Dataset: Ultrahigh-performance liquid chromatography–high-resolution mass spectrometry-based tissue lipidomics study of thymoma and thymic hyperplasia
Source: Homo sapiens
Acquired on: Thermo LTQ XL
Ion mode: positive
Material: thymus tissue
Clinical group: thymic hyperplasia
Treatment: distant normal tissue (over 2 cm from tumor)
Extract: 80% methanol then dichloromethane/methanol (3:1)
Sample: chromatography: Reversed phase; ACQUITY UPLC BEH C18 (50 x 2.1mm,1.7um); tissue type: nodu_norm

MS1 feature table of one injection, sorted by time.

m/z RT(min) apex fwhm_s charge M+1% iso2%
914.815 16.92 2.5e4 10 - - -
537.535 16.92 4.8e3 5 - - -
764.573 16.92 4.3e3 9 - - -
213.005 16.92 4.2e3 5 - - -
505.436 16.92 3.7e3 7 - - -
947.747 16.94 6.8e3 6 - - -
867.740 16.94 5.1e3 6 - - -
295.003 16.94 3.8e3 7 - - -
900.752 16.95 7.5e3 10 - - -
393.290 16.95 5.3e3 7 - - -
642.603 16.95 4.3e3 7 - - -
488.394 16.95 3.7e3 7 - - -
104.070 16.97 8.1e3 18 - - -
385.342 16.97 7.5e3 13 - - -
980.866 16.97 7.0e3 5 - - -
790.671 16.97 5.2e3 7 - - -
866.804 16.97 4.3e3 5 - - -
118.122 16.97 4.0e3 5 - - -
572.441 16.98 5.9e3 28 - - -
384.358 17.02 3.1e4 45 1 24 -
200.146 17.02 1.6e4 8 - - -
850.756 17.02 1.5e4 9 - - -
429.416 17.02 1.5e4 6 - - -
899.738 17.02 1.5e4 15 - - -
102.126 17.02 1.3e4 10 - - -
338.323 17.02 9.4e3 12 - - -
103.541 17.02 7.7e3 11 - - -
972.858 17.02 5.3e3 10 - - -
877.758 17.03 4.5e4 4 1 39 -
924.747 17.03 3.1e4 15 1 32 -
903.774 17.03 2.8e4 5 1 53 -
384.335 17.03 2.8e4 14 1 19 -
338.333 17.03 1.7e4 12 - - -
944.861 17.03 1.4e4 16 1 65 -
121.125 17.03 1.3e4 6 - - -
121.119 17.03 1.2e4 6 - - -
877.638 17.03 9.2e3 4 - - -
618.361 17.03 7.1e3 7 - - -
198.191 17.03 5.9e3 9 - - -
241.549 17.03 5.8e3 9 - - -
387.355 17.03 5.1e3 8 - - -
793.080 17.03 4.9e3 8 - - -
100.650 17.05 4.1e4 10 - - -
103.429 17.05 3.2e4 12 - - -
219.204 17.05 2.3e4 7 - - -
200.143 17.05 2.2e4 11 - - -
933.854 17.05 1.9e4 9 - - -
225.707 17.05 1.3e4 9 2 37 -
871.716 17.05 1.2e4 15 - - -
877.955 17.05 1.1e4 6 - - -
800.571 17.05 1.1e4 6 - - -
273.494 17.05 1.0e4 16 - - -
219.454 17.05 1.0e4 11 - - -
946.841 17.05 9.1e3 14 1 78 -
920.827 17.05 9.0e3 14 - - -
384.371 17.05 8.7e3 18 - - -
1047.869 17.05 8.1e3 6 1 92 -
876.551 17.05 7.6e3 5 - - -
389.397 17.05 5.6e3 14 - - -
986.912 17.05 5.1e3 9 - - -
718.535 17.05 4.5e3 9 - - -
190.854 17.05 3.7e3 15 - - -
577.448 17.05 3.7e3 5 - - -
907.840 17.06 2.5e4 11 - - -
856.745 17.06 2.1e4 10 1 29 -
966.193 17.06 1.0e4 12 - - -
851.748 17.06 9.0e3 5 - - -
384.374 17.06 8.4e3 23 - - -
339.335 17.06 8.2e3 16 - - -
877.672 17.06 7.5e3 5 - - -
225.958 17.06 6.6e3 10 - - -
256.264 17.06 6.6e3 30 - - -
885.799 17.06 6.1e3 8 - - -
212.700 17.06 5.4e3 8 - - -
393.290 17.06 5.1e3 31 - - -
283.451 17.06 4.5e3 7 - - -
603.464 17.06 4.5e3 8 - - -
956.863 17.08 2.0e4 12 - - -
902.749 17.08 1.5e4 7 1 69 -
904.887 17.08 8.7e3 8 - - -
1073.886 17.08 5.5e3 12 - - -
328.285 17.08 5.1e3 6 - - -
429.342 17.08 5.1e3 16 - - -
1142.292 17.08 4.4e3 13 - - -
384.363 17.09 1.5e4 32 - - -
960.896 17.09 1.0e4 10 - - -
858.792 17.09 6.9e3 9 - - -
198.353 17.09 6.3e3 9 - - -
603.500 17.09 6.1e3 9 - - -
933.789 17.09 6.0e3 15 - - -
315.495 17.09 6.0e3 12 - - -
294.577 17.09 4.3e3 18 - - -
855.741 17.11 2.7e4 16 - - -
909.776 17.11 1.5e4 15 - - -
876.641 17.11 8.0e3 5 - - -
944.840 17.11 6.7e3 7 - - -
885.781 17.11 4.4e3 21 - - -
957.866 17.12 1.3e4 25 - - -
872.721 17.12 1.1e4 13 - - -
876.958 17.12 9.5e3 13 - - -
125.986 17.12 7.3e3 14 - - -
980.862 17.12 5.0e3 12 - - -
905.812 17.14 1.1e4 8 - - -
227.165 17.14 8.3e3 18 - - -
838.786 17.15 3.5e4 12 1 64 -
332.331 17.15 5.9e3 21 - - -
123.091 17.15 4.3e3 5 - - -
834.791 17.17 8.6e3 10 1 51 -
961.900 17.17 6.1e3 7 - - -
860.806 17.17 6.0e3 7 - - -
854.728 17.17 4.7e3 15 - - -
315.488 17.17 4.7e3 14 - - -
827.710 17.17 3.3e3 11 - - -
916.831 17.18 2.3e4 14 - - -
876.899 17.18 8.4e3 6 - - -
902.924 17.18 4.5e3 7 - - -
808.772 17.18 4.1e3 8 - - -
198.196 17.18 3.8e3 37 - - -
806.722 17.18 3.6e3 25 - - -
312.017 17.18 3.6e3 10 - - -
603.457 17.18 2.8e3 5 - - -
949.761 17.20 3.9e3 7 - - -
918.847 17.22 1.7e4 18 1 81 44
877.740 17.22 5.1e3 5 - - -
921.728 17.22 4.2e3 20 1 79 -
191.086 17.22 3.3e3 13 - - -
384.329 17.23 1.2e4 8 - - -
200.145 17.23 1.1e4 22 - - -
906.757 17.23 4.5e3 8 - - -
429.416 17.25 1.3e4 12 - - -
167.013 17.25 7.5e3 33 - - -
902.781 17.25 6.2e3 6 - - -
111.055 17.25 3.6e3 15 - - -
385.362 17.26 6.6e3 17 - - -
808.748 17.26 3.6e3 6 - - -
958.878 17.28 2.3e4 10 1 68 -
312.362 17.28 3.2e3 15 - - -
800.574 17.30 5.8e3 21 - - -
389.396 17.30 3.4e3 33 - - -
279.094 17.30 3.0e3 6 - - -
186.149 17.30 2.9e3 10 - - -
384.290 17.30 2.8e3 9 - - -
909.786 17.31 4.1e4 11 1 62 21
925.761 17.31 2.6e4 11 1 51 17
100.762 17.31 1.5e4 5 - - -
904.792 17.31 1.4e4 8 1 38 -
103.653 17.31 1.1e4 4 - - -
904.881 17.31 7.8e3 7 1 86 -
935.804 17.31 7.2e3 12 1 60 -
966.163 17.31 6.0e3 6 - - -
384.394 17.31 4.9e3 5 - - -
200.151 17.31 3.6e3 9 - - -
226.211 17.31 3.4e3 5 - - -
430.396 17.31 3.1e3 12 - - -
200.147 17.33 9.3e3 19 - - -
899.745 17.33 9.3e3 12 1 65 -
388.253 17.33 2.7e3 8 - - -
884.775 17.34 1.2e4 12 - - -
904.802 17.34 9.4e3 4 1 55 -
384.311 17.34 5.4e3 12 - - -
951.777 17.34 5.2e3 12 - - -
385.337 17.34 4.7e3 12 - - -
948.857 17.34 2.8e3 8 - - -
782.724 17.34 2.7e3 12 - - -
116.081 17.38 3.7e3 19 - - -
720.554 17.38 3.1e3 22 - - -
822.790 17.38 2.7e3 7 - - -
120.044 17.39 1.5e4 14 - - -
265.009 17.39 4.3e3 12 - - -
384.403 17.39 3.4e3 10 - - -
256.176 17.39 3.3e3 22 - - -
404.313 17.41 4.4e3 17 - - -
488.394 17.41 3.1e3 14 - - -
271.227 17.41 2.8e3 13 - - -
862.821 17.42 6.0e3 11 1 71 -
158.118 17.42 3.8e3 7 - - -
392.294 17.42 3.0e3 8 - - -
892.832 17.44 2.0e4 14 - - -
866.816 17.44 1.6e4 9 1 40 -
384.312 17.44 4.6e3 31 - - -
736.541 17.44 3.3e3 10 - - -
129.102 17.44 2.9e3 33 - - -
429.427 17.46 5.4e3 15 - - -
836.805 17.46 4.4e3 16 1 51 -
876.827 17.47 7.0e3 10 - - -
429.372 17.47 6.3e3 9 - - -
893.835 17.49 9.3e3 26 - - -
152.070 17.49 5.0e3 43 - - -
430.420 17.49 3.2e3 11 - - -
166.086 17.49 3.0e3 18 - - -
385.373 17.49 2.9e3 8 - - -
339.330 17.49 2.8e3 5 - - -
466.399 17.49 2.7e3 20 - - -
429.339 17.49 2.7e3 29 - - -
111.055 17.51 3.2e3 21 - - -
315.478 17.51 2.7e3 10 - - -
384.294 17.52 3.5e3 23 - - -
215.093 17.52 3.1e3 6 - - -
146.081 17.52 3.1e3 29 - - -
139.123 17.54 4.0e3 21 - - -
